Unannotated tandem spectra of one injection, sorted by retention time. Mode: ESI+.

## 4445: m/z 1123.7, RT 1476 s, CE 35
strong (>30%): 1066.6 1065.6
medium (5-30%): 1107.7 1106.7 1105.7 1067.6 994.6
weak (<5%): 1096.6 1095.8 1038.6 1037.5 995.6 898.5 863.4

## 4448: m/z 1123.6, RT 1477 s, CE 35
strong (>30%): 1066.6 1065.6
medium (5-30%): 1107.7 1106.6 1105.6 1067.6 995.5 994.6
weak (<5%): 1096.5 1095.6 1038.7 1037.7 864.6 863.5

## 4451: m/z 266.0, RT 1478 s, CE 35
strong (>30%): 249.0

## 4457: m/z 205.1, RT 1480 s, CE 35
strong (>30%): 188.1
medium (5-30%): 189.2

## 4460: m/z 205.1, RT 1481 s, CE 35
strong (>30%): 188.1
medium (5-30%): 189.1

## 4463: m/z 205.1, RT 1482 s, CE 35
strong (>30%): 188.1
medium (5-30%): 189.1

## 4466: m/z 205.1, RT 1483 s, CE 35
strong (>30%): 188.1
medium (5-30%): 189.1

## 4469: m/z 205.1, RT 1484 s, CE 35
strong (>30%): 188.1
medium (5-30%): 189.1

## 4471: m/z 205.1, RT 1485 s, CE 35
strong (>30%): 188.1
medium (5-30%): 189.1

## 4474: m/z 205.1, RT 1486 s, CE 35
strong (>30%): 188.1
medium (5-30%): 189.1

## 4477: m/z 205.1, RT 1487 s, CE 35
strong (>30%): 188.0
medium (5-30%): 189.1

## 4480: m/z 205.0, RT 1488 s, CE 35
strong (>30%): 188.1
medium (5-30%): 189.2

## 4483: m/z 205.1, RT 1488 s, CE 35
strong (>30%): 188.1
medium (5-30%): 189.1

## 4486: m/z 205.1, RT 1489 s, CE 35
strong (>30%): 188.1
medium (5-30%): 189.2

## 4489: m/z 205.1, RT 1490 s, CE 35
strong (>30%): 188.0
medium (5-30%): 189.0

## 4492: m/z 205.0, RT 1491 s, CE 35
strong (>30%): 188.1
medium (5-30%): 189.1

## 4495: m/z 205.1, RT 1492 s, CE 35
strong (>30%): 188.0
medium (5-30%): 189.0

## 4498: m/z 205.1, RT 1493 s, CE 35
strong (>30%): 188.1
medium (5-30%): 189.0

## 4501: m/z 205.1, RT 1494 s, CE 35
strong (>30%): 188.1
medium (5-30%): 189.1

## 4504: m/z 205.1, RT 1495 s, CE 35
strong (>30%): 188.0
medium (5-30%): 189.0

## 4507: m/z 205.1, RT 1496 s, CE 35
strong (>30%): 188.1
medium (5-30%): 189.1

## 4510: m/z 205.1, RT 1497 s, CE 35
strong (>30%): 188.1
medium (5-30%): 189.0

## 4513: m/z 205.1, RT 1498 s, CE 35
strong (>30%): 188.1
medium (5-30%): 189.2

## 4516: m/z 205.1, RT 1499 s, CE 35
strong (>30%): 188.1
medium (5-30%): 189.1

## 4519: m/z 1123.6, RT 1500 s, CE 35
strong (>30%): 1066.6 1065.6
medium (5-30%): 1106.6 1105.6 1067.7 995.6 994.6
weak (<5%): 1107.8 1096.7 1095.6 1038.6 1037.6 864.6 863.5

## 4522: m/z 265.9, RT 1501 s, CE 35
strong (>30%): 249.1

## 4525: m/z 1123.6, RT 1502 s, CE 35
strong (>30%): 1066.6 1065.6
medium (5-30%): 1107.7 1106.7 1105.7 1067.7 994.6
weak (<5%): 1096.6 1095.5 1038.7 1037.6 995.6 899.6 863.5

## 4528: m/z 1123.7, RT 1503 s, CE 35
strong (>30%): 1066.6 1065.6
medium (5-30%): 1107.6 1106.6 1105.6 1067.7 994.5
weak (<5%): 1095.5 1061.7 1038.6 1037.7 996.5 995.5 863.6

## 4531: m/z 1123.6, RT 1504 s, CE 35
strong (>30%): 1066.6 1065.6
medium (5-30%): 1107.7 1106.6 1105.6 1067.6 994.5
weak (<5%): 1096.6 1095.6 1038.6 1037.6 995.6 864.5 863.5

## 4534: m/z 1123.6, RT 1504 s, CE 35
strong (>30%): 1066.6 1065.6
medium (5-30%): 1107.6 1106.6 1105.7 1067.8 995.6 994.6
weak (<5%): 1096.8 1095.6 1061.8 1038.7 1037.6 863.5

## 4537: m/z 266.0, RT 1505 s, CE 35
strong (>30%): 249.1

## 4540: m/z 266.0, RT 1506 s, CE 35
strong (>30%): 249.1

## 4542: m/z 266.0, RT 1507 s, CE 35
strong (>30%): 249.2
medium (5-30%): 248.6

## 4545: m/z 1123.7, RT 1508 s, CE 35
strong (>30%): 1066.6 1065.6
medium (5-30%): 1107.8 1106.7 1105.7 1067.6 994.6
weak (<5%): 1095.6 1061.7 1038.5 1037.6 995.6 864.5 863.6

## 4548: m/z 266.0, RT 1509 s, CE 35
strong (>30%): 249.1

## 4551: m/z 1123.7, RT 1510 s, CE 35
strong (>30%): 1066.7 1065.6
medium (5-30%): 1106.6 1105.7 1067.7 995.7 994.5
weak (<5%): 1107.8 1096.6 1095.6 1061.7 1038.7 1037.7 863.4

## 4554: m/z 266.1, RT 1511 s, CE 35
strong (>30%): 249.1

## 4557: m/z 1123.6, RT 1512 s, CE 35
strong (>30%): 1066.6 1065.6
medium (5-30%): 1106.6 1105.6 1067.7 994.5
weak (<5%): 1107.7 1096.6 1095.7 1038.6 1037.6 995.6 898.5 863.5

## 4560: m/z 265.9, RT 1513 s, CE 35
strong (>30%): 249.1

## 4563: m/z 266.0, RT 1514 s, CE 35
strong (>30%): 249.1

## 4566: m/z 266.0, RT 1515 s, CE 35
strong (>30%): 249.0

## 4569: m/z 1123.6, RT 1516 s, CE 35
strong (>30%): 1066.6 1065.6
medium (5-30%): 1106.7 1105.7 1067.7 994.6
weak (<5%): 1107.7 1096.7 1095.6 1038.6 1037.6 995.6 898.5 863.5

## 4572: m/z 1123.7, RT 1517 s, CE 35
strong (>30%): 1066.6 1065.6
medium (5-30%): 1106.7 1105.7 1067.7 995.6 994.5
weak (<5%): 1107.6 1096.7 1095.8 1061.6 1038.6 1037.6 863.5

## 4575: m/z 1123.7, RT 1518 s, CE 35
strong (>30%): 1066.6 1065.6
medium (5-30%): 1106.7 1105.6 1067.7 994.6
weak (<5%): 1107.8 1095.6 1061.7 1038.8 1037.6 995.6 898.7 863.5

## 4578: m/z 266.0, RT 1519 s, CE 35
strong (>30%): 249.0

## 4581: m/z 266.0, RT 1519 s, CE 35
strong (>30%): 249.1

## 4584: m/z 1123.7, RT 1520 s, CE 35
strong (>30%): 1066.6 1065.6
medium (5-30%): 1106.7 1105.7 1067.7 994.6
weak (<5%): 1107.7 1096.7 1095.6 1038.6 1037.7 995.6 898.7 863.4

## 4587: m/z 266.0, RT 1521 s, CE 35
strong (>30%): 249.1

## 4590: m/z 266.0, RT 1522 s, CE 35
strong (>30%): 249.0

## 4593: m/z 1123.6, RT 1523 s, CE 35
strong (>30%): 1066.6 1065.6
medium (5-30%): 1106.7 1105.7 1067.7 994.6
weak (<5%): 1107.7 1095.6 1061.9 1038.7 1037.7 995.6 864.5 863.3

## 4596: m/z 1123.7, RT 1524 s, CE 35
strong (>30%): 1066.6 1065.6
medium (5-30%): 1107.6 1106.6 1105.6 1067.7 994.6
weak (<5%): 1096.7 1095.5 1038.7 1037.6 996.7 995.6 863.5

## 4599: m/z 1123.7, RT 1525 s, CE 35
strong (>30%): 1066.7 1065.7
medium (5-30%): 1107.7 1106.7 1105.7 1067.7 994.6
weak (<5%): 1105.0 1095.8 1038.7 1037.7 995.6 898.4 863.5

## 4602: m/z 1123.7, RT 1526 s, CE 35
strong (>30%): 1066.6 1065.6
medium (5-30%): 1106.6 1105.6 1067.7 994.6
weak (<5%): 1107.6 1096.7 1095.7 1061.7 1038.6 1037.6 995.7 863.5

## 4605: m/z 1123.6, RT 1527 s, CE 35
strong (>30%): 1066.6 1065.7
medium (5-30%): 1107.7 1106.6 1105.7 1067.6 994.6
weak (<5%): 1096.7 1095.6 1061.6 1038.7 1037.6 995.6 863.3

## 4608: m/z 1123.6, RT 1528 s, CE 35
strong (>30%): 1066.6 1065.6
medium (5-30%): 1107.6 1106.6 1105.6 1067.6 994.6
weak (<5%): 1096.7 1095.8 1038.7 1037.6 995.6 948.5 863.6

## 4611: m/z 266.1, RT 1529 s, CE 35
strong (>30%): 249.1

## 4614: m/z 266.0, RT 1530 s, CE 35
strong (>30%): 249.0

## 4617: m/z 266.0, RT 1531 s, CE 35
strong (>30%): 249.0
weak (<5%): 230.0

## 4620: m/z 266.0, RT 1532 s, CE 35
strong (>30%): 249.1
weak (<5%): 230.0

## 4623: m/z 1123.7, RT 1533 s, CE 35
strong (>30%): 1066.7 1065.6
medium (5-30%): 1107.7 1106.6 1105.6 1067.6 994.6
weak (<5%): 1096.7 1095.7 1038.6 1037.6 995.6 898.6 863.4

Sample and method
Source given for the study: Lotus japonicus
Acquired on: LTQ-FT (Thermo Fisher Scientific)
Sample: tissue: leaf; organism: Lotus japonicus; ecotype: MG-20
Dataset: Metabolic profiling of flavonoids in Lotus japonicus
